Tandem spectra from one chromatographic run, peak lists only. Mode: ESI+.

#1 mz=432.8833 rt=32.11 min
m/z = 176.1663 intensity = 3 / m/z = 208.9506 intensity = 6 / m/z = 210.9352 intensity = 12 / m/z = 298.2755 intensity = 7 / m/z = 299.3563 intensity = 5 / m/z = 318.8496 intensity = 13 / m/z = 320.8896 intensity = 100 / m/z = 322.8744 intensity = 73 / m/z = 414.4219 intensity = 5 / m/z = 415.3480 intensity = 8

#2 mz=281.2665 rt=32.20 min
m/z = 109.0911 intensity = 10 / m/z = 175.2165 intensity = 24 / m/z = 181.1819 intensity = 37 / m/z = 184.1520 intensity = 16 / m/z = 235.2513 intensity = 22 / m/z = 245.2015 intensity = 25 / m/z = 247.2675 intensity = 80 / m/z = 254.2508 intensity = 11 / m/z = 263.2011 intensity = 23 / m/z = 265.3143 intensity = 100

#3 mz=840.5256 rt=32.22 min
m/z = 184.0729 intensity = 100 / m/z = 207.9975 intensity = 24 / m/z = 294.3146 intensity = 6 / m/z = 341.3039 intensity = 20 / m/z = 633.5797 intensity = 5 / m/z = 655.5688 intensity = 5 / m/z = 657.5002 intensity = 5 / m/z = 681.5064 intensity = 9 / m/z = 699.5129 intensity = 17 / m/z = 781.4280 intensity = 10

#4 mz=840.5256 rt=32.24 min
m/z = 341.3883 intensity = 6 / m/z = 622.3158 intensity = 10 / m/z = 655.6410 intensity = 10 / m/z = 681.5861 intensity = 7 / m/z = 699.5278 intensity = 40 / m/z = 779.6703 intensity = 10 / m/z = 781.4039 intensity = 26 / m/z = 797.4950 intensity = 15 / m/z = 804.6044 intensity = 22 / m/z = 822.5785 intensity = 100

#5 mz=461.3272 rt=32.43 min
m/z = 206.0351 intensity = 5 / m/z = 208.0499 intensity = 8 / m/z = 322.3157 intensity = 36 / m/z = 360.2618 intensity = 10 / m/z = 378.2491 intensity = 24 / m/z = 408.4128 intensity = 3 / m/z = 443.3591 intensity = 72 / m/z = 444.3183 intensity = 100 / m/z = 445.3113 intensity = 5 / m/z = 461.3340 intensity = 22

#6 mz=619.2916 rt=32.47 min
m/z = 336.2896 intensity = 3 / m/z = 361.1246 intensity = 10 / m/z = 417.1533 intensity = 12 / m/z = 473.2911 intensity = 7 / m/z = 507.2103 intensity = 16 / m/z = 533.2335 intensity = 4 / m/z = 563.2403 intensity = 77 / m/z = 589.2679 intensity = 100 / m/z = 601.4803 intensity = 8 / m/z = 602.3687 intensity = 3

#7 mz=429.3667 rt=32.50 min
m/z = 98.9840 intensity = 100 / m/z = 149.0443 intensity = 8 / m/z = 170.0956 intensity = 3 / m/z = 206.0724 intensity = 6 / m/z = 208.9523 intensity = 46 / m/z = 318.9206 intensity = 8 / m/z = 341.0163 intensity = 17 / m/z = 346.2277 intensity = 7 / m/z = 359.0272 intensity = 24 / m/z = 412.2755 intensity = 9

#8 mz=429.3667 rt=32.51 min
m/z = 174.1754 intensity = 2 / m/z = 208.8792 intensity = 13 / m/z = 297.2717 intensity = 3 / m/z = 318.9087 intensity = 100 / m/z = 320.0234 intensity = 3 / m/z = 340.9960 intensity = 27 / m/z = 342.0249 intensity = 2 / m/z = 346.2722 intensity = 2 / m/z = 411.2798 intensity = 3 / m/z = 412.2391 intensity = 10

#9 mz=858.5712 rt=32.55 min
m/z = 104.1066 intensity = 2 / m/z = 120.9658 intensity = 6 / m/z = 124.9994 intensity = 2 / m/z = 184.0727 intensity = 100 / m/z = 207.9973 intensity = 37 / m/z = 308.1221 intensity = 2 / m/z = 651.5320 intensity = 7 / m/z = 673.5132 intensity = 13 / m/z = 771.4921 intensity = 3 / m/z = 858.5801 intensity = 4

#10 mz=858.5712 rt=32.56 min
m/z = 184.0403 intensity = 8 / m/z = 524.4236 intensity = 12 / m/z = 651.5526 intensity = 18 / m/z = 673.5812 intensity = 74 / m/z = 718.5214 intensity = 8 / m/z = 760.6547 intensity = 8 / m/z = 771.5074 intensity = 42 / m/z = 822.5907 intensity = 13 / m/z = 840.5979 intensity = 100 / m/z = 858.5607 intensity = 23

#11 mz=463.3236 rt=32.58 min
m/z = 210.0563 intensity = 7 / m/z = 322.3172 intensity = 28 / m/z = 323.3286 intensity = 14 / m/z = 362.2474 intensity = 8 / m/z = 379.3012 intensity = 9 / m/z = 380.2697 intensity = 20 / m/z = 444.3947 intensity = 30 / m/z = 445.3531 intensity = 100 / m/z = 446.3128 intensity = 74 / m/z = 463.3188 intensity = 19

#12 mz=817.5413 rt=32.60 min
m/z = 219.0700 intensity = 73 / m/z = 308.0722 intensity = 11 / m/z = 364.1368 intensity = 28 / m/z = 470.1741 intensity = 27 / m/z = 576.2330 intensity = 100 / m/z = 632.2849 intensity = 35 / m/z = 676.6406 intensity = 21 / m/z = 758.5742 intensity = 18 / m/z = 774.5188 intensity = 12 / m/z = 799.6379 intensity = 45

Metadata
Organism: Mus musculus
Mass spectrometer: LTQ Orbitrap Velos
Study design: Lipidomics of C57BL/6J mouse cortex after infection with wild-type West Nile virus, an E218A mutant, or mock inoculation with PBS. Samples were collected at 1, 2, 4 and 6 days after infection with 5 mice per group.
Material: brain cortex
Treatment: mock (PBS)
Time: 2 days
Method: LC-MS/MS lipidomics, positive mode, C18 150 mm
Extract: MPLEx chloroform/methanol, lipid phase
Strain: C57BL/6J
Project: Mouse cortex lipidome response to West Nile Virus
